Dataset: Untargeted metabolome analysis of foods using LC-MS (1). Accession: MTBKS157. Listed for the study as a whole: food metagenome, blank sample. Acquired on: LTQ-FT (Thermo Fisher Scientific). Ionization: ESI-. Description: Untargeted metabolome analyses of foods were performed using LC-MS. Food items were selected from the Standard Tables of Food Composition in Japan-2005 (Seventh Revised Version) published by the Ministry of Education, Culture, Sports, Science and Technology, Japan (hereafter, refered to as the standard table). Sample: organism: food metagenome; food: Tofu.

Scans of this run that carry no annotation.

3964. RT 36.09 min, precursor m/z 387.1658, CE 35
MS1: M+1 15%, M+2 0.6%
high, over 25%: 163.023, 369.175 | mid, 5 to 25%: 164.128, 370.304 | low, up to 5%: 225.168

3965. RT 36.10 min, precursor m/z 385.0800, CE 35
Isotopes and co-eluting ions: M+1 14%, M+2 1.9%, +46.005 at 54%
high, over 25%: 191.043, 223.120 | mid, 5 to 25%: 209.095, 367.071 | low, up to 5%: 146.968, 159.093, 173.115, 325.185, 338.672, 339.352, 340.992, 347.028

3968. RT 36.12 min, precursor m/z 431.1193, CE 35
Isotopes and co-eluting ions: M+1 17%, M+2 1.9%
high, over 25%: 268.052, 269.077, 371.140 | mid, 5 to 25%: 124.924, 203.041, 233.035, 283.154, 311.130, 329.025, 369.024 | low, up to 5%: 142.990, 209.233, 243.057, 270.149, 286.956, 323.187, 341.108, 385.192, 387.152, 413.242

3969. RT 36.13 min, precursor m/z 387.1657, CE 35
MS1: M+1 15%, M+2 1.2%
high, over 25%: 163.038, 369.208 | mid, 5 to 25%: 164.105, 370.205 | low, up to 5%: 112.971, 225.083

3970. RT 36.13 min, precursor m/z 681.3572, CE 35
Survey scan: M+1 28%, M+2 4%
high, over 25%: 439.333, 469.416, 566.352 | mid, 5 to 25%: 325.249, 451.402, 536.448 | low, up to 5%: 421.331

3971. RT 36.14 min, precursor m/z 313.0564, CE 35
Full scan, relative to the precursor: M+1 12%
high, over 25%: 190.988 | mid, 5 to 25%: 128.980, 147.002, 172.870, 295.005 | low, up to 5%: 268.950

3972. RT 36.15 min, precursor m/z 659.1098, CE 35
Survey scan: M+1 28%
high, over 25%: 233.084, 371.051, 412.964, 431.016, 461.049, 563.079, 599.113, 622.808, 640.910 | mid, 5 to 25%: 327.124, 352.974, 425.068, 442.933, 572.892, 580.731, 593.488, 614.477 | low, up to 5%: 197.191, 389.029, 600.122, 612.700, 621.090

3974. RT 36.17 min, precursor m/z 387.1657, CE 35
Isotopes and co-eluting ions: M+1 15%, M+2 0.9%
high, over 25%: 163.037, 369.175 | mid, 5 to 25%: 164.132, 370.279 | low, up to 5%: 118.883, 207.109, 209.072, 225.194

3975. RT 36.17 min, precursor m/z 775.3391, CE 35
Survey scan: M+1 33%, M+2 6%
high, over 25%: 387.304, 730.328 | mid, 5 to 25%: 451.461, 585.195, 646.227, 673.432, 695.047, 696.634, 698.306, 731.123, 740.690, 744.188, 745.302, 752.898, 756.549, 757.723 | low, up to 5%: 559.203, 611.233, 658.999, 674.762, 713.271, 742.900

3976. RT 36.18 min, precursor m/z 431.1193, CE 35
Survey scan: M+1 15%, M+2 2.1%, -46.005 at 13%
high, over 25%: 268.033, 269.117, 371.119 | mid, 5 to 25%: 125.024, 203.011, 209.175, 233.021, 270.065, 311.172, 329.047, 385.138, 413.111 | low, up to 5%: 172.964, 179.071, 192.964, 220.978, 242.823, 283.215, 305.289, 341.114, 369.190, 388.300

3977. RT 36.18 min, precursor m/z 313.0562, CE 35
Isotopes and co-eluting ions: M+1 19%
high, over 25%: 190.986 | mid, 5 to 25%: 128.972, 146.977, 173.067, 295.111

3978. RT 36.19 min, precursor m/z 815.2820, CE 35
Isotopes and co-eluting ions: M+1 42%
high, over 25%: 653.278 | mid, 5 to 25%: 491.347, 593.278 | low, up to 5%: 563.251, 635.197

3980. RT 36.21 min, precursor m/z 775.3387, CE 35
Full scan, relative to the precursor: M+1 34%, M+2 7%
high, over 25%: 387.270 | mid, 5 to 25%: 313.020, 484.927, 642.449, 666.493, 696.740, 701.234, 710.143, 730.455, 731.602, 739.226, 740.644, 743.081, 745.728, 756.779, 757.512, 758.493, 765.762 | low, up to 5%: 676.444, 691.306, 709.436, 717.679

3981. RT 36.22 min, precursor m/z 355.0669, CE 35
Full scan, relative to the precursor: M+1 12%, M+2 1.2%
high, over 25%: 190.984, 209.043 | mid, 5 to 25%: 337.138 | low, up to 5%: 128.995, 147.038, 173.005

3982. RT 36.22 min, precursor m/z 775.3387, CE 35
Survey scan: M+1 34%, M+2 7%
high, over 25%: 387.338, 745.460, 754.406, 757.964 | mid, 5 to 25%: 388.346, 549.020, 581.457, 609.266, 618.284, 627.036, 704.721, 711.774, 713.428, 714.470, 723.575, 739.940, 742.471, 749.108, 758.813 | low, up to 5%: 477.377, 654.376, 694.935

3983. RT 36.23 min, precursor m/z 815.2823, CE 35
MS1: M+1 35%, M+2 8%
high, over 25%: 653.247 | mid, 5 to 25%: 491.281, 593.278, 797.091 | low, up to 5%: 473.107, 635.204

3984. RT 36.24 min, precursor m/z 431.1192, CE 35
high, over 25%: 268.047, 269.099, 371.097 | mid, 5 to 25%: 124.916, 173.038, 195.108, 209.214, 232.996, 329.082, 369.045, 385.198, 412.383, 413.347 | low, up to 5%: 128.855, 191.103, 197.037, 203.056, 270.122, 311.174, 388.397, 389.369, 411.260

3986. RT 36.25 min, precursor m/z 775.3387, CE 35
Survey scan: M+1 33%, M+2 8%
high, over 25%: 387.250, 757.329 | mid, 5 to 25%: 431.303, 558.238, 570.097, 576.028, 653.330, 685.598, 688.324, 689.223, 694.406, 696.552, 728.345, 730.014, 731.613, 735.141, 743.675, 745.706, 754.122 | low, up to 5%: 631.089, 695.951, 740.634

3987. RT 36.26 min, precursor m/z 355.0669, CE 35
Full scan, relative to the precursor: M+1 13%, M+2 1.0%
high, over 25%: 190.984, 209.097 | mid, 5 to 25%: 337.125 | low, up to 5%: 128.958, 146.928, 173.030

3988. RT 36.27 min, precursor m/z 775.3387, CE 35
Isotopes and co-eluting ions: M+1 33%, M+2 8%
high, over 25%: 745.477, 754.500 | mid, 5 to 25%: 320.152, 388.333, 615.714, 702.416, 719.330, 722.389, 732.369, 740.163, 741.211, 746.227, 753.292, 755.611, 757.771, 759.543, 766.582 | low, up to 5%: 482.178, 596.225, 609.417, 709.894, 758.586

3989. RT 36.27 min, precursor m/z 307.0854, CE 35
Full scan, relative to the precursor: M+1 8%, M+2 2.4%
high, over 25%: 227.187 | mid, 5 to 25%: 247.070 | low, up to 5%: 289.106

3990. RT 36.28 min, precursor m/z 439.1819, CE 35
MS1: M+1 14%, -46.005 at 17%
high, over 25%: 393.171 | low, up to 5%: 421.068

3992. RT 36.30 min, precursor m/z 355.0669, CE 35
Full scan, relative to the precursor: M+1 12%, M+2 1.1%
high, over 25%: 190.982, 209.071 | mid, 5 to 25%: 337.024 | low, up to 5%: 128.991, 147.008, 172.992

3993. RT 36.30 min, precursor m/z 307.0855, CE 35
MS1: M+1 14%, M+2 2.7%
high, over 25%: 96.897, 227.106 | mid, 5 to 25%: 247.103 | low, up to 5%: 289.073

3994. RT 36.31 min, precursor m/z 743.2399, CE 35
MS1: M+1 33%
high, over 25%: 355.101, 481.207, 517.248, 581.392, 627.489, 635.989, 646.441, 690.783, 697.100, 712.500, 724.521, 725.367, 728.467 | mid, 5 to 25%: 265.998, 356.081, 443.522, 520.544, 579.310, 647.397, 671.383, 695.163, 711.623

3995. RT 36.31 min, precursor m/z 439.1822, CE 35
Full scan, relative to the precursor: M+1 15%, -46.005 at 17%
high, over 25%: 393.168 | mid, 5 to 25%: 421.033 | low, up to 5%: 162.973

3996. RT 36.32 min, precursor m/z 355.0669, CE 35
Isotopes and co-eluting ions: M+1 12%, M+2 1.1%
high, over 25%: 190.971, 209.043 | mid, 5 to 25%: 191.988, 210.010, 337.101, 338.214 | low, up to 5%: 172.932

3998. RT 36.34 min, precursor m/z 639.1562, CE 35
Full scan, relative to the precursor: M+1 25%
high, over 25%: 431.185 | mid, 5 to 25%: 592.862

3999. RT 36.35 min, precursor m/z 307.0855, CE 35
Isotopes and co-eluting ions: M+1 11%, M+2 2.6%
high, over 25%: 227.174 | low, up to 5%: 247.141, 289.229

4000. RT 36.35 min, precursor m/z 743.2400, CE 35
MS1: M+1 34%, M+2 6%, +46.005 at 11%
high, over 25%: 378.400, 440.128, 461.435, 581.031, 610.515, 697.075, 720.907, 724.985 | mid, 5 to 25%: 330.345, 392.014, 456.197, 517.018, 543.850, 579.066, 581.635, 614.240, 680.271, 693.654, 697.730, 699.629, 701.041, 723.425
